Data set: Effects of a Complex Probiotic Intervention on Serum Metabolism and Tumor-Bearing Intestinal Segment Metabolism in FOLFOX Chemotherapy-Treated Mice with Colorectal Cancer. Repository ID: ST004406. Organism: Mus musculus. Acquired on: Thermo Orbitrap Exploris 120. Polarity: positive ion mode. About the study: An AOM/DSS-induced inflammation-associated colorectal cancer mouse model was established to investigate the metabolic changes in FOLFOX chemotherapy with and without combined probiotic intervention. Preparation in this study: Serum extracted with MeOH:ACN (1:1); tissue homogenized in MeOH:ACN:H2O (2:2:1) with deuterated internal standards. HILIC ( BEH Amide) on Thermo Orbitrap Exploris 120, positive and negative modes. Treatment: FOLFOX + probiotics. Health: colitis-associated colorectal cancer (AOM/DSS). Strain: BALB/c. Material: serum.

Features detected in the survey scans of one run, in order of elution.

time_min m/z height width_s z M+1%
2.04 734.571 3.9e5 5 - -
2.04 725.557 3.6e5 5 - -
2.04 466.293 3.2e5 3 - -
2.04 188.128 3.0e5 4 - -
2.05 584.371 2.4e6 3 1 32
2.05 558.319 1.9e6 3 1 36
2.05 412.306 1.7e6 3 1 25
2.05 466.329 1.7e6 3 1 24
2.05 248.168 1.6e6 3 - -
2.05 538.386 9.6e5 5 - -
2.05 100.039 7.6e5 17 - -
2.05 490.327 6.7e5 3 - -
2.05 909.545 6.5e5 5 - -
2.05 88.076 5.7e5 23 - -
2.05 514.230 5.5e5 3 - -
2.05 231.141 5.4e5 3 - -
2.05 498.257 5.0e5 3 - -
2.05 452.277 3.8e5 3 - -
2.05 130.065 3.6e5 19 - -
2.05 834.601 3.5e5 7 - -
2.05 310.201 3.5e5 4 - -
2.05 526.351 2.4e5 2 - -
2.05 812.615 2.2e5 7 - -
2.05 159.076 2.2e5 10 - -
2.05 610.183 2.1e5 10 - -
2.05 188.023 2.1e5 5 - -
2.05 102.055 2.0e5 23 - -
2.05 92.037 1.8e5 33 - -
2.05 162.066 1.7e5 17 - -
2.05 88.022 1.7e5 30 - -
2.05 158.060 1.4e5 8 - -
2.05 100.076 1.3e5 33 - -
2.07 288.217 1.7e6 3 1 21
2.07 275.142 1.1e6 3 - -
2.07 358.259 1.0e6 3 1 22
2.07 85.076 9.6e5 16 - -
2.07 925.519 7.3e5 4 - -
2.07 479.230 5.6e5 5 1 29
2.07 315.134 4.4e5 4 - -
2.07 211.039 4.2e5 7 - -
2.07 203.081 4.0e5 16 - -
2.07 927.532 3.9e5 3 - -
2.07 588.366 3.0e5 3 - -
2.07 171.092 2.8e5 15 - -
2.07 694.924 2.5e5 8 - -
2.07 381.253 2.4e5 3 - -
2.07 526.431 2.3e5 17 - -
2.07 129.102 2.3e5 15 - -
2.07 101.071 2.2e5 33 - -
2.07 111.092 2.0e5 32 - -
2.07 947.501 2.0e5 2 - -
2.07 230.248 1.8e5 19 - -
2.07 145.076 1.7e5 31 - -
2.07 388.254 1.6e5 16 - -
2.08 452.313 7.1e5 3 1 25
2.08 169.076 6.9e5 18 - -
2.08 920.586 3.7e5 3 - -
2.08 84.044 3.4e5 27 - -
2.08 606.319 3.3e5 3 - -
2.08 116.071 3.3e5 34 - -
2.08 658.287 3.3e5 3 - -
2.08 462.335 3.1e5 3 - -
2.08 177.066 3.0e5 27 - -
2.08 622.291 2.9e5 3 - -
2.08 566.323 2.9e5 5 - -
2.08 785.514 2.9e5 4 - -
2.08 140.118 2.5e5 33 - -
2.08 248.132 2.5e5 5 - -
2.08 130.159 2.5e5 25 - -
2.08 128.071 2.3e5 34 - -
2.08 385.342 1.9e5 3 - -
2.08 170.012 1.8e5 7 - -
2.08 184.003 1.6e5 11 - -
2.08 161.071 1.6e5 26 - -
2.08 438.299 1.3e5 3 - -
2.08 366.337 1.1e5 6 - -
2.08 96.922 1.0e5 5 - -
2.09 386.290 3.0e6 3 1 25
2.09 240.102 2.4e6 5 1 18
2.09 440.314 2.3e6 3 1 25
2.09 114.066 6.5e5 34 - -
2.09 274.274 4.8e5 34 - -
2.09 99.055 2.7e5 33 - -
2.09 554.418 2.4e5 3 - -
2.09 716.937 2.3e5 8 2 54
2.09 191.082 2.1e5 28 - -
2.09 172.087 2.1e5 26 - -
2.09 376.143 1.7e5 7 - -
2.09 196.080 1.6e5 3 - -
2.09 233.020 1.4e5 3 - -
2.09 126.074 1.1e5 27 - -
2.09 106.032 9.0e4 22 - -
2.10 388.306 2.1e6 3 1 22
2.10 118.032 9.4e5 16 - -
2.10 552.403 6.3e5 4 1 31
2.10 297.145 6.0e5 3 - -
2.10 538.351 3.8e5 5 1 27
2.10 189.113 1.9e5 5 - -
2.10 370.174 1.7e5 3 - -
2.10 115.050 1.3e5 21 - -
2.10 188.082 1.3e5 33 - -
2.10 112.896 1.0e5 11 - -
2.10 150.977 8.0e4 7 - -
2.10 72.044 7.9e4 18 - -
2.10 202.180 7.5e4 31 - -
2.10 520.510 6.8e4 17 - -
2.11 384.275 1.8e6 3 1 23
2.11 332.218 5.7e5 3 1 17
2.11 582.318 4.4e5 3 - -
2.11 534.319 4.3e5 4 1 36
2.11 598.290 2.9e5 3 - -
2.11 228.196 1.7e5 28 - -
2.11 295.058 1.6e5 3 - -
2.11 174.128 9.0e4 45 - -
2.11 356.243 8.5e4 10 - -
2.11 739.452 8.2e4 11 - -
2.12 562.351 1.6e6 3 1 33
2.12 279.134 1.5e6 3 - -
2.12 319.127 7.7e5 3 - -
2.12 335.101 5.6e5 3 - -
2.12 439.365 3.6e5 3 - -
2.12 206.118 1.4e5 5 - -
2.12 438.379 1.0e5 23 - -
2.12 88.051 9.2e4 29 - -
2.12 275.278 8.8e4 29 - -
2.12 219.174 8.5e4 20 - -
2.12 168.066 8.2e4 22 - -
2.12 121.065 8.2e4 4 - -
2.12 280.163 7.9e4 46 - -
2.12 244.064 7.3e4 5 - -
2.13 512.371 1.2e6 3 1 30
2.13 524.278 7.8e5 3 1 29
2.13 258.108 5.5e5 4 - -
2.13 286.201 4.0e5 6 1 17
2.13 126.066 3.8e5 5 - -
2.13 536.371 2.9e5 3 - -
2.13 273.181 2.5e5 3 - -
2.13 276.090 1.9e5 6 - -
2.13 542.288 1.8e5 3 - -
2.13 296.064 1.4e5 3 - -
2.13 180.066 1.1e5 3 - -
2.13 290.269 9.5e4 30 - -
2.13 141.066 7.9e4 30 - -
2.13 101.107 7.3e4 12 - -
2.13 129.085 6.0e4 23 - -
2.13 402.098 5.8e4 3 - -
2.14 186.112 4.2e5 6 - -
2.14 578.322 3.6e5 3 - -
2.14 158.129 2.6e5 33 - -
2.14 738.449 2.6e5 11 2 75
2.14 437.349 2.5e5 3 - -
2.14 510.321 2.0e5 3 - -
2.14 550.314 1.5e5 3 - -
2.14 359.125 5.9e4 8 - -
2.16 500.278 6.7e5 3 - -
2.16 413.349 5.4e5 2 - -
2.16 198.062 4.9e5 4 - -
2.16 172.083 2.1e5 4 - -
2.16 382.258 1.3e5 8 - -
2.16 113.046 1.1e5 31 - -
2.16 186.066 9.3e4 30 - -
2.16 532.337 7.8e4 3 - -
2.16 123.092 5.3e4 25 - -
2.17 160.133 2.1e6 4 1 9
2.17 536.335 1.4e6 3 1 31
2.17 273.048 5.2e5 4 - -
2.17 150.064 5.1e5 28 - -
2.17 257.074 2.6e5 4 - -
2.17 760.462 2.0e5 11 2 78
2.17 274.201 2.0e5 6 - -
2.17 233.092 5.3e4 3 - -
2.18 360.275 1.7e6 3 1 19
2.18 508.341 2.8e5 4 - -
2.18 316.145 1.8e5 4 - -
2.18 554.382 1.1e5 4 - -
2.18 203.022 7.2e4 4 - -
2.19 358.259 9.9e5 3 - -
2.19 426.322 8.3e5 4 1 26
2.19 97.076 3.7e5 34 - -
2.19 333.171 1.9e5 4 - -
2.19 355.263 1.7e5 4 - -
2.19 373.274 1.6e5 4 - -
2.19 550.291 1.1e5 3 - -
2.19 246.197 5.9e4 25 - -
2.20 512.335 2.6e6 4 1 26
2.20 538.351 5.2e5 3 1 28
2.20 534.319 4.6e5 3 - -
2.20 99.092 3.4e5 12 - -
2.20 135.092 1.9e5 13 - -
2.20 140.082 1.4e5 30 - -
2.20 259.115 1.2e5 4 - -
2.20 179.118 1.1e5 31 - -
2.20 224.074 9.7e4 4 - -
2.20 237.133 6.5e4 4 - -
2.22 128.082 9.4e5 28 - -
2.22 498.319 5.1e5 3 - -
2.22 139.048 1.7e5 22 - -
2.22 166.038 1.7e5 28 - -
2.22 782.475 1.4e5 11 2 85
2.22 204.077 1.1e5 29 - -
